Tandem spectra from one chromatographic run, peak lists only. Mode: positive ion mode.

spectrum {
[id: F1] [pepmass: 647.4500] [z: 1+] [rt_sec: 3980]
MZ,int
264.2798,1973
279.2178,423
282.2148,451
309.3637,685
347.1663,414
379.4155,313
385.3215,797
386.2124,609
424.1886,516
425.3719,497
441.2665,2931
442.3114,9999
563.7195,459
591.4728,740
592.5198,3375
617.6409,827
628.7722,1388
629.7328,6267
}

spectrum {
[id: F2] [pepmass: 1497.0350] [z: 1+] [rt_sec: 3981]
MZ,int
601.7684,2675
750.0645,2081
777.9471,1915
875.7351,3386
879.3888,8790
881.7059,3719
897.5375,9999
898.4182,2964
903.5886,4462
1063.7175,2437
1213.7941,3773
1240.2163,3113
1312.0529,2148
1375.9575,2986
1378.9181,2598
1436.4532,3138
1478.6442,3604
1479.6804,2285
}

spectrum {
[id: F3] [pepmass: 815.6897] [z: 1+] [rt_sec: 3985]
MZ,int
184.0791,5362
560.6374,3844
565.3766,2942
604.6930,3518
605.6292,2759
607.3870,2027
610.5358,2008
635.2075,2203
670.8762,7092
692.7767,4880
693.6688,5224
718.7240,2234
732.6088,9999
747.8336,4394
757.7533,7461
772.7728,2295
798.6803,6594
805.2151,3408
}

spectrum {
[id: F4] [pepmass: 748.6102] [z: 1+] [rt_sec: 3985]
MZ,int
184.0126,9999
185.0221,1493
186.0708,402
365.3098,265
491.4343,232
535.5850,221
561.5679,306
565.4388,424
625.5536,303
651.4310,590
661.6801,317
690.0356,664
691.8551,300
717.5216,249
731.5348,429
732.7610,375
738.7026,244
}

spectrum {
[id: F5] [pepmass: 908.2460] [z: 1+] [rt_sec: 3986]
MZ,int
149.0427,9999
184.0704,4853
221.0810,6948
225.0395,5722
239.0911,2710
281.0467,4245
282.0476,1651
285.0056,4936
287.0025,1825
299.0575,4748
341.0130,4592
343.0112,2243
355.0649,3161
356.0646,1799
357.0634,1814
359.0232,5952
360.0246,2103
361.0212,3091
}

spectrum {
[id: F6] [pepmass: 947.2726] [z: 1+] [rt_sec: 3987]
MZ,int
371.1809,1519
492.5264,2453
493.4382,1519
663.6544,1528
666.6898,4007
677.7305,2527
689.4905,1417
690.6621,1682
762.7030,1659
764.6497,1700
862.6653,4719
887.1804,5432
887.8230,5989
903.7775,4103
911.4026,2607
928.8602,9999
929.8425,8283
930.6841,2725
}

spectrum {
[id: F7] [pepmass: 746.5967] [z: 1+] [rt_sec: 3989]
MZ,int
183.9731,9999
185.1156,1320
381.3546,343
464.1530,435
475.4980,343
489.3743,945
491.4459,399
519.4623,351
565.8483,612
621.6086,510
685.7325,315
686.5981,424
689.5048,335
704.6089,404
716.8044,532
720.6151,333
726.5355,357
729.3617,576
}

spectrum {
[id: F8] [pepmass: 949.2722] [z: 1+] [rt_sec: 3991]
MZ,int
264.2667,4456
306.0290,3654
490.3176,2442
520.4752,3376
546.5635,5849
547.5195,3298
554.3307,2494
678.6930,2373
846.7164,2595
848.8815,2695
864.8251,2798
888.6737,5118
889.7466,9999
890.8761,4529
907.0249,2779
917.7511,3334
931.2885,9578
932.1448,8843
}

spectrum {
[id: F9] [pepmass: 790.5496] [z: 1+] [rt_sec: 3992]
MZ,int
183.9525,2405
322.3796,3399
394.4150,9685
434.4643,3775
441.3606,5541
444.4247,2742
505.5230,8055
597.2582,2847
666.5741,4019
667.4393,2878
694.5831,9395
731.7523,5343
748.0157,2700
757.7782,2214
764.3702,3953
772.4572,9337
773.2909,9999
778.0350,3639
}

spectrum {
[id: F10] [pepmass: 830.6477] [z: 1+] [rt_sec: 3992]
MZ,int
124.9981,216
184.0706,9999
185.0741,1583
186.0748,474
689.6338,1180
}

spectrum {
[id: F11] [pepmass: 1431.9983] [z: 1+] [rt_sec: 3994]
MZ,int
309.2374,4883
712.5962,3418
830.7083,3329
857.5814,3428
866.4012,4415
897.6140,4382
900.7366,3388
924.9521,5036
937.8809,3544
1037.9882,2957
1086.3781,3159
1104.0553,4033
1346.9352,6302
1374.4310,2935
1387.4537,2870
1413.2097,3021
1414.2059,9999
1414.8547,3611
}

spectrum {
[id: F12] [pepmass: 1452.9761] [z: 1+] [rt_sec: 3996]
MZ,int
93.0687,324
95.0845,1210
97.1001,515
109.0999,666
121.0996,803
123.1153,398
135.1150,874
149.1303,371
176.9899,822
194.9999,605
256.9551,1625
265.2484,591
274.9654,9999
275.9685,478
575.4960,859
576.4980,633
603.5253,835
604.5296,621
}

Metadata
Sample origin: Homo sapiens
Acquired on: LTQ Orbitrap Velos
Run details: extract: MPLEx chloroform/methanol, organic phase (lipids); method: lipidomics LC-MS/MS, positive mode, C18 column, LTQ Orbitrap Velos; strain: Calu-3; time: 0 h; material: cultured lung cells, lipid extract; treatment: pandemic H1N1 influenza virus (Cal04)
Project: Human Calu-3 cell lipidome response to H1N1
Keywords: omics, lipidomics, H7N9
